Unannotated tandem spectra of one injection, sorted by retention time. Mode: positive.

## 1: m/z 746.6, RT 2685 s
'184.1': 44
'307.2': 48
'309.3': 39
'326.6': 39
'364.3': 45
'425.5': 41
'475.3': 41
'545.5': 43
'560.5': 64
'561.5': 69
'567.4': 60
'598.4': 46
'605.5': 56
'691.4': 44
'743.6': 100
'743.6': 71
'744.6': 41
'746.6': 68

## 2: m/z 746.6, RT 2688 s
'95.3': 46
'96.8': 46
'163.0': 50
'238.2': 44
'265.2': 68
'317.2': 52
'327.2': 45
'328.9': 48
'364.7': 43
'438.3': 43
'603.5': 46
'605.5': 100
'608.5': 46
'686.5': 61
'742.5': 100
'743.6': 63
'744.6': 71
'746.6': 54

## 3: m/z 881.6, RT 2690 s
'147.0': 84
'185.1': 52
'208.0': 52
'271.2': 45
'277.8': 46
'304.1': 45
'489.3': 53
'507.5': 46
'666.5': 70
'667.5': 46
'699.5': 72
'725.6': 84
'727.6': 45
'821.5': 58
'828.6': 47
'878.6': 67
'881.6': 100
'881.7': 55

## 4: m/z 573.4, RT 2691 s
'141.1': 15
'147.0': 14
'252.3': 14
'274.3': 14
'363.2': 17
'435.3': 16
'496.3': 14
'515.4': 13
'522.3': 13
'527.4': 13
'545.5': 15
'553.5': 15
'570.1': 14
'571.3': 13
'571.4': 19
'571.4': 16
'571.8': 19
'573.4': 100

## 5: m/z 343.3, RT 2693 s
'99.6': 34
'125.0': 27
'146.8': 27
'184.1': 100
'184.8': 34
'188.7': 20
'204.8': 30
'210.1': 35
'240.3': 27
'250.3': 27
'262.3': 34
'264.3': 26
'265.3': 31
'328.2': 34
'341.2': 21
'341.3': 20
'341.4': 21
'343.3': 36

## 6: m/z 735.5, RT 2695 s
'51.5': 37
'69.8': 43
'145.1': 35
'147.0': 72
'147.1': 38
'273.2': 36
'327.2': 36
'339.3': 44
'439.2': 37
'463.2': 45
'557.5': 41
'573.5': 38
'597.5': 100
'598.5': 44
'667.5': 37
'702.1': 35
'724.8': 42
'735.5': 41

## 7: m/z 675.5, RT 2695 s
'45.1': 28
'184.1': 100
'186.1': 21
'227.0': 20
'288.0': 30
'362.9': 21
'464.3': 21
'524.4': 22
'555.3': 23
'605.5': 20
'606.5': 20
'611.3': 29
'632.6': 20
'672.4': 26
'673.5': 21
'675.5': 41
'675.5': 25
'675.6': 60

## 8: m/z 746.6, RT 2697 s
'95.1': 34
'102.8': 33
'135.1': 42
'147.0': 38
'147.0': 35
'184.1': 63
'265.3': 36
'290.2': 36
'297.5': 33
'298.0': 46
'439.2': 33
'560.5': 33
'561.5': 39
'595.5': 33
'605.5': 35
'722.1': 36
'743.6': 41
'746.6': 100

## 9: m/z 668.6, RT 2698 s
'265.2': 28
'326.1': 34
'333.2': 35
'362.9': 26
'375.1': 26
'397.4': 25
'414.2': 29
'452.4': 27
'514.5': 24
'634.3': 31
'635.4': 35
'646.0': 28
'665.4': 49
'665.5': 31
'665.6': 28
'666.7': 29
'668.5': 29
'668.6': 100

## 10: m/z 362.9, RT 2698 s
'159.0': 69
'184.1': 59
'195.1': 33
'227.0': 100
'229.0': 35
'239.1': 24
'294.1': 28
'301.7': 31
'306.2': 38
'360.3': 36
'360.4': 24
'361.1': 31
'361.2': 49
'361.4': 28
'363.2': 71
'363.2': 32
'363.3': 79
'363.3': 57

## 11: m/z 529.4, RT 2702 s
'142.9': 14
'167.2': 11
'327.2': 19
'337.1': 13
'395.2': 16
'411.3': 13
'415.9': 12
'460.3': 14
'461.8': 12
'463.2': 13
'463.2': 13
'526.3': 19
'526.4': 13
'526.4': 13
'527.3': 13
'527.5': 14
'529.4': 100
'529.5': 14

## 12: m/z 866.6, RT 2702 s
'147.0': 48
'184.1': 71
'265.2': 58
'295.0': 59
'320.1': 52
'544.5': 63
'680.4': 51
'725.6': 59
'726.6': 67
'726.6': 51
'806.6': 49
'809.6': 54
'818.4': 47
'828.6': 55
'829.6': 50
'854.6': 49
'863.6': 52
'866.6': 100

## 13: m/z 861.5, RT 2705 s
'184.1': 80
'208.0': 25
'219.7': 25
'422.2': 28
'526.9': 25
'542.5': 60
'664.5': 29
'666.5': 100
'667.5': 40
'667.5': 31
'725.6': 93
'726.6': 71
'806.6': 31
'828.5': 54
'855.6': 27
'858.6': 46
'858.8': 30
'861.5': 26

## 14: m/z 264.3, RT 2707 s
'150.8': 40
'161.1': 81
'187.1': 100
'238.1': 19
'262.1': 84
'262.2': 95
'264.1': 81
'264.2': 18

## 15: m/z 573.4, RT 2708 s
'151.1': 20
'168.0': 29
'237.1': 20
'252.1': 22
'265.2': 25
'287.3': 21
'327.2': 24
'392.4': 22
'423.3': 20
'433.5': 23
'499.4': 19
'506.5': 29
'549.7': 21
'570.3': 26
'570.8': 20
'571.3': 21
'573.4': 100
'573.5': 20

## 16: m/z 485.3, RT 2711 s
'113.2': 10
'122.1': 20
'152.3': 9
'270.3': 18
'287.2': 14
'379.9': 10
'397.8': 20
'421.0': 19
'447.3': 16
'463.1': 14
'465.9': 20
'482.3': 13
'482.8': 13
'482.8': 11
'483.0': 15
'483.3': 13
'485.3': 15
'485.3': 100

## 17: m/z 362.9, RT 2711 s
'46.8': 28
'106.1': 27
'108.0': 21
'146.5': 29
'159.0': 63
'165.1': 32
'186.1': 22
'193.2': 23
'195.2': 29
'227.0': 100
'240.5': 20
'251.1': 27
'277.2': 31
'306.2': 21
'360.3': 32
'361.3': 39
'363.2': 30
'363.3': 21

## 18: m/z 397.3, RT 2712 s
'76.2': 49
'104.3': 51
'107.1': 42
'184.1': 62
'240.4': 37
'256.3': 38
'264.3': 36
'281.2': 43
'307.3': 55
'327.2': 65
'328.2': 59
'329.2': 60
'379.3': 41
'395.3': 38
'396.9': 44
'397.2': 42
'397.3': 100
'397.3': 74

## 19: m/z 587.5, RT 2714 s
'131.0': 14
'186.1': 18
'312.3': 18
'334.2': 19
'458.6': 18
'463.2': 14
'518.5': 14
'551.3': 16
'562.7': 24
'564.0': 16
'584.4': 15
'584.5': 17
'584.9': 13
'585.3': 16
'585.4': 18
'585.5': 17
'587.4': 16
'587.6': 100

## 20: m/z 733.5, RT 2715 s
'142.1': 50
'182.0': 42
'184.1': 100
'184.1': 73
'259.7': 37
'374.9': 38
'538.7': 40
'573.5': 56
'595.5': 40
'597.5': 49
'668.5': 41
'670.5': 39
'725.6': 68
'726.6': 52
'730.5': 39
'731.5': 64
'733.6': 92
'733.6': 42

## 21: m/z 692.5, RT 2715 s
'119.1': 36
'136.6': 23
'184.1': 100
'205.2': 24
'263.3': 28
'309.3': 22
'410.1': 24
'433.2': 25
'454.7': 27
'469.3': 22
'480.4': 23
'548.5': 22
'641.5': 26
'658.4': 27
'689.5': 22
'690.7': 24
'692.5': 39
'692.5': 39

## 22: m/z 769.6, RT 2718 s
'123.1': 29
'163.0': 29
'175.1': 30
'184.1': 100
'226.9': 28
'434.9': 29
'542.5': 30
'589.5': 30
'605.5': 28
'703.6': 33
'703.6': 40
'725.6': 84
'726.5': 30
'727.6': 38
'766.6': 41
'767.5': 29
'767.6': 29
'769.5': 29

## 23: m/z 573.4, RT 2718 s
'155.0': 31
'267.1': 41
'341.2': 29
'365.2': 28
'390.2': 29
'393.2': 30
'433.2': 30
'507.2': 35
'540.4': 37
'540.9': 36
'557.4': 39
'560.4': 28
'570.3': 34
'570.9': 38
'571.3': 34
'571.4': 41
'573.4': 100
'573.5': 31

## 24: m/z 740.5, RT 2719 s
'121.1': 21
'131.1': 23
'147.0': 67
'184.1': 39
'239.2': 30
'535.5': 23
'536.5': 28
'542.5': 23
'558.5': 40
'560.5': 22
'597.5': 82
'598.5': 27
'704.6': 20
'725.5': 44
'735.9': 27
'738.5': 34
'738.5': 21
'740.5': 100

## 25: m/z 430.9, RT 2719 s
'138.1': 40
'150.0': 44
'159.0': 27
'165.9': 26
'225.1': 25
'227.0': 100
'311.3': 45
'319.2': 36
'362.9': 40
'365.2': 33
'385.0': 31
'389.2': 31
'413.3': 45
'422.7': 40
'429.3': 28
'429.3': 47
'429.4': 30
'431.1': 36

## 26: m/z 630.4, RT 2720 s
'130.2': 58
'147.0': 62
'165.1': 51
'288.9': 65
'362.9': 100
'405.9': 68
'512.9': 49
'563.3': 51
'563.5': 54
'566.5': 49
'566.6': 53
'571.4': 61
'592.4': 66
'609.4': 62
'619.5': 49
'628.4': 65
'628.4': 54
'630.4': 85

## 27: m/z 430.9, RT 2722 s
'75.5': 17
'106.9': 18
'159.0': 27
'165.0': 21
'225.9': 22
'226.9': 100
'255.2': 19
'311.3': 20
'331.3': 23
'337.1': 21
'395.3': 14
'405.3': 21
'428.3': 21
'428.4': 20
'428.4': 36
'429.3': 27
'429.3': 18
'431.3': 18

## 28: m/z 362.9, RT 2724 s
'91.0': 29
'119.3': 18
'159.0': 37
'184.1': 32
'189.0': 19
'204.0': 34
'227.0': 100
'261.1': 32
'277.1': 18
'289.2': 27
'306.1': 24
'320.2': 27
'348.3': 35
'360.3': 21
'361.1': 23
'361.3': 32
'363.3': 29
'363.3': 51

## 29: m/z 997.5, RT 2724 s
'147.0': 26
'266.0': 25
'543.5': 25
'557.4': 22
'666.5': 22
'667.5': 27
'694.5': 22
'725.6': 100
'726.6': 29
'740.5': 22
'809.9': 26
'828.5': 22
'861.5': 30
'863.5': 35
'896.5': 29
'995.6': 25
'997.1': 29
'997.5': 42

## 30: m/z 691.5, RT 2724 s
'72.6': 32
'152.2': 28
'160.0': 35
'183.8': 31
'184.1': 29
'237.2': 31
'265.3': 31
'353.2': 41
'421.5': 52
'547.5': 64
'591.3': 27
'688.6': 33
'688.9': 29
'689.5': 100
'689.7': 29
'691.5': 90
'691.5': 32
'691.6': 29

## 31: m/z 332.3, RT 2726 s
'72.9': 19
'105.2': 22
'124.0': 23
'150.0': 15
'153.1': 17
'175.9': 14
'186.9': 18
'199.0': 18
'222.6': 3
'240.3': 42
'242.9': 14
'247.1': 10
'266.0': 12
'268.8': 12
'280.9': 18
'299.1': 26
'330.2': 16
'332.3': 100

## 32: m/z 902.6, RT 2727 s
'147.0': 44
'166.6': 32
'184.1': 38
'362.9': 35
'430.9': 34
'542.5': 34
'618.4': 36
'667.5': 39
'719.5': 36
'726.6': 34
'776.6': 36
'819.5': 38
'828.5': 32
'830.6': 41
'835.7': 100
'898.5': 38
'898.6': 46
'902.6': 49

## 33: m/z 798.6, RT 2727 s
'71.5': 37
'147.0': 71
'184.1': 84
'211.2': 37
'240.2': 37
'543.5': 58
'615.5': 46
'619.4': 50
'656.6': 41
'668.5': 43
'726.6': 100
'741.4': 43
'751.2': 42
'778.5': 39
'794.6': 63
'795.6': 47
'798.6': 60
'798.6': 45

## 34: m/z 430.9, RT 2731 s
'71.0': 39
'159.0': 78
'184.1': 23
'185.9': 56
'227.0': 100
'343.3': 30
'356.1': 44
'383.3': 32
'427.3': 47
'427.7': 45
'428.0': 26
'428.2': 41
'428.3': 22
'428.4': 28
'429.3': 37
'429.3': 36
'431.2': 32
'431.3': 48

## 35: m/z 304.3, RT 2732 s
'53.0': 10
'91.1': 14
'111.3': 14
'111.3': 16
'135.1': 9
'173.1': 12
'173.2': 16
'207.1': 10
'208.5': 15
'213.2': 9
'235.0': 13
'236.2': 15
'270.5': 15
'276.1': 14
'291.2': 14
'304.1': 14
'304.2': 15
'304.3': 100

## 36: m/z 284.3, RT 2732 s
'45.6': 16
'61.9': 14
'139.1': 18
'143.3': 15
'149.1': 16
'155.1': 11
'171.0': 18
'174.4': 12
'205.0': 7
'215.2': 13
'221.8': 16
'223.7': 14
'225.1': 16
'237.1': 10
'282.1': 17
'284.2': 17
'284.3': 100
'284.6': 6

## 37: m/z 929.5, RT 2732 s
'147.0': 27
'208.0': 29
'514.5': 30
'542.5': 38
'543.5': 29
'666.5': 78
'667.5': 31
'725.5': 100
'726.6': 83
'727.6': 53
'783.6': 26
'793.5': 40
'793.6': 25
'794.5': 30
'854.6': 38
'858.5': 27
'923.6': 26
'926.5': 25

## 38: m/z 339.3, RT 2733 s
'97.1': 17
'125.0': 14
'184.1': 18
'194.2': 16
'203.0': 15
'223.1': 16
'252.3': 24
'264.3': 11
'268.1': 17
'270.9': 13
'323.2': 19
'326.2': 18
'327.2': 13
'337.1': 20
'337.2': 17
'337.8': 13
'339.2': 12
'339.3': 100

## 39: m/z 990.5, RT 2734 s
'147.0': 49
'423.2': 39
'589.4': 42
'669.5': 40
'671.5': 90
'726.6': 50
'741.5': 40
'794.5': 71
'795.5': 55
'796.5': 77
'852.6': 43
'854.6': 100
'855.6': 59
'861.6': 43
'923.5': 41
'929.5': 45
'990.5': 45
'990.5': 50

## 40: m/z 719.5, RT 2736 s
'84.8': 12
'101.0': 11
'136.0': 12
'147.0': 12
'161.1': 11
'184.1': 100
'185.1': 16
'227.0': 12
'243.3': 16
'371.2': 12
'463.2': 11
'542.5': 21
'664.5': 15
'667.5': 12
'716.5': 16
'717.0': 12
'717.5': 13
'719.5': 30

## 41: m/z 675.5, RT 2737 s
'46.4': 29
'102.9': 30
'127.1': 29
'135.0': 25
'184.1': 100
'237.2': 24
'270.3': 25
'301.2': 32
'372.7': 25
'391.2': 26
'395.7': 24
'430.9': 26
'474.9': 24
'475.3': 24
'504.3': 24
'673.3': 26
'673.6': 27
'675.5': 51

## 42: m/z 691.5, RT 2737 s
'111.0': 17
'111.1': 18
'124.8': 16
'135.1': 16
'153.1': 18
'184.1': 17
'331.1': 19
'336.6': 25
'363.9': 16
'430.9': 16
'489.4': 15
'547.5': 20
'549.5': 17
'552.3': 18
'689.5': 73
'689.6': 27
'691.5': 100
'691.9': 17

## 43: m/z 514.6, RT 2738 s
'120.3': 36
'144.1': 77
'147.0': 48
'153.0': 51
'177.0': 59
'181.0': 52
'345.1': 62
'417.3': 48
'470.3': 43
'471.3': 44
'473.4': 41
'511.3': 57
'512.2': 42
'512.3': 52
'512.3': 44
'512.8': 40
'514.7': 100
'515.0': 64

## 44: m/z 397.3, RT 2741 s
'76.0': 19
'133.5': 20
'184.1': 23
'191.3': 18
'202.2': 18
'203.2': 20
'224.7': 22
'262.2': 21
'264.3': 17
'319.3': 20
'363.9': 17
'379.4': 21
'380.3': 36
'385.2': 17
'394.2': 19
'394.7': 26
'395.2': 20
'397.3': 100

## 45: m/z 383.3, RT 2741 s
'247.1': 30
'264.0': 21
'304.7': 33
'313.2': 27
'314.2': 40
'315.0': 44
'324.3': 40
'331.5': 23
'339.4': 32
'340.8': 33
'353.4': 30
'356.1': 24
'381.1': 42
'381.2': 23
'381.3': 77
'383.3': 49
'383.3': 100
'383.4': 35

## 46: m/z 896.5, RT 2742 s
'147.0': 33
'163.1': 34
'643.5': 40
'644.4': 33
'645.5': 58
'646.5': 46
'666.5': 38
'725.5': 37
'725.6': 76
'769.5': 68
'770.5': 50
'828.6': 89
'829.6': 57
'829.6': 51
'831.6': 35
'854.6': 37
'894.5': 45
'896.5': 100

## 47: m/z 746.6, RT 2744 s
'111.1': 36
'159.0': 25
'164.0': 25
'168.1': 24
'184.1': 100
'184.1': 27
'227.0': 24
'228.0': 26
'257.2': 25
'605.6': 60
'606.6': 38
'607.5': 31
'725.6': 85
'742.6': 37
'743.6': 39
'744.6': 57
'746.5': 25
'746.6': 36

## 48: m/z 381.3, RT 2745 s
'164.0': 32
'184.1': 27
'195.1': 28
'223.2': 34
'242.9': 21
'289.6': 23
'299.2': 23
'300.2': 24
'324.6': 27
'328.4': 30
'339.8': 21
'357.2': 24
'379.2': 34
'379.2': 32
'379.3': 20
'379.3': 25
'381.3': 24
'381.3': 100

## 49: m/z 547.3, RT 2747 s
'142.1': 26
'147.2': 27
'189.9': 25
'206.1': 25
'209.1': 34
'271.0': 27
'512.3': 25
'517.3': 29
'543.5': 25
'544.3': 27
'544.8': 32
'545.4': 35
'545.4': 50
'545.4': 41
'545.5': 29
'547.3': 100
'547.4': 37
'547.5': 36

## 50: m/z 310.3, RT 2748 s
'98.9': 30
'101.1': 38
'122.1': 37
'128.1': 32
'135.3': 34
'171.2': 28
'176.5': 30
'205.8': 27
'226.2': 39
'267.2': 31
'276.3': 39
'294.3': 34
'295.1': 28
'310.1': 31
'310.2': 33
'310.3': 27
'310.3': 100
'310.3': 37

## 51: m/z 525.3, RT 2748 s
'133.1': 34
'146.0': 26
'220.2': 26
'256.3': 35
'270.9': 23
'298.3': 27
'341.3': 27
'357.2': 23
'366.6': 32
'459.3': 24
'486.2': 34
'487.2': 30
'488.8': 32
'500.3': 31
'500.6': 34
'522.6': 26
'525.3': 62
'525.3': 100

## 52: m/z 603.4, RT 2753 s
'162.9': 22
'181.0': 26
'187.8': 22
'193.8': 30
'230.2': 22
'282.3': 25
'359.2': 20
'362.2': 24
'491.0': 23
'517.4': 25
'541.3': 24
'569.4': 26
'570.3': 27
'600.4': 23
'601.1': 28
'601.5': 35
'603.4': 100
'603.5': 53

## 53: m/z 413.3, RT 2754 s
'84.2': 30
'184.1': 27
'184.1': 29
'287.2': 33
'345.8': 26
'371.2': 15
'372.2': 21
'377.2': 19
'394.9': 4
'408.9': 23
'411.3': 20
'411.3': 16
'411.3': 17
'413.2': 18
'413.3': 100
'413.3': 21
'413.5': 13

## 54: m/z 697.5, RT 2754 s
'104.1': 47
'125.0': 22
'146.9': 20
'184.1': 100
'251.2': 24
'315.0': 24
'430.9': 35
'450.3': 22
'514.5': 42
'605.5': 23
'627.5': 24
'629.4': 20
'633.1': 20
'677.9': 25
'694.4': 35
'694.9': 25
'695.9': 22
'697.5': 25

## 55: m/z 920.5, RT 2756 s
'147.0': 36
'206.0': 30
'669.5': 41
'669.5': 76
'670.5': 60
'671.5': 100
'672.5': 39
'778.5': 41
'793.5': 52
'795.5': 45
'796.5': 52
'852.6': 33
'853.5': 54
'854.6': 79
'855.6': 79
'856.6': 31
'918.6': 47
'920.5': 52

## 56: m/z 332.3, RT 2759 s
'92.1': 40
'130.0': 27
'150.7': 35
'171.0': 32
'209.3': 33
'240.3': 46
'240.6': 14
'241.3': 36
'249.2': 28
'262.2': 24
'266.0': 31
'273.7': 5
'312.2': 35
'330.1': 33
'330.2': 31
'330.4': 18
'332.3': 38
'332.3': 100

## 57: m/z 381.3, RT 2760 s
'47.5': 29
'76.0': 31
'131.1': 13
'139.0': 32
'154.0': 23
'201.2': 29
'241.2': 29
'280.8': 4
'319.3': 20
'338.2': 19
'354.7': 26
'369.9': 21
'378.3': 9
'379.3': 37
'381.2': 21
'381.2': 16
'381.3': 100
'381.4': 36

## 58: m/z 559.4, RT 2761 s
'142.9': 14
'174.1': 15
'185.1': 18
'353.2': 14
'381.3': 19
'398.9': 16
'418.2': 14
'422.3': 19
'483.4': 17
'520.1': 16
'556.3': 15
'556.4': 19
'556.8': 21
'557.4': 17
'559.1': 14
'559.4': 46
'559.4': 100
'559.5': 15

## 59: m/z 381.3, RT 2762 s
'63.3': 48
'159.0': 18
'208.3': 5
'247.9': 34
'287.1': 32
'315.0': 34
'323.5': 22
'336.0': 26
'363.2': 10
'375.3': 14
'379.1': 20
'379.3': 36
'379.3': 41
'379.6': 17
'381.2': 34
'381.3': 100
'381.3': 32

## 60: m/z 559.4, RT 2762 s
'139.6': 22
'141.1': 20
'159.0': 18
'352.9': 17
'353.2': 29
'353.3': 17
'438.3': 20
'488.3': 17
'514.8': 17
'519.3': 17
'524.4': 21
'557.2': 23
'557.3': 23
'557.4': 53
'559.1': 19
'559.4': 100
'559.5': 36
'559.5': 30

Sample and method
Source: Mus musculus
Mass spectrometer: maXis
Material: intestine
Data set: Autism MIA mouse model 20140808
Tags: proteomics
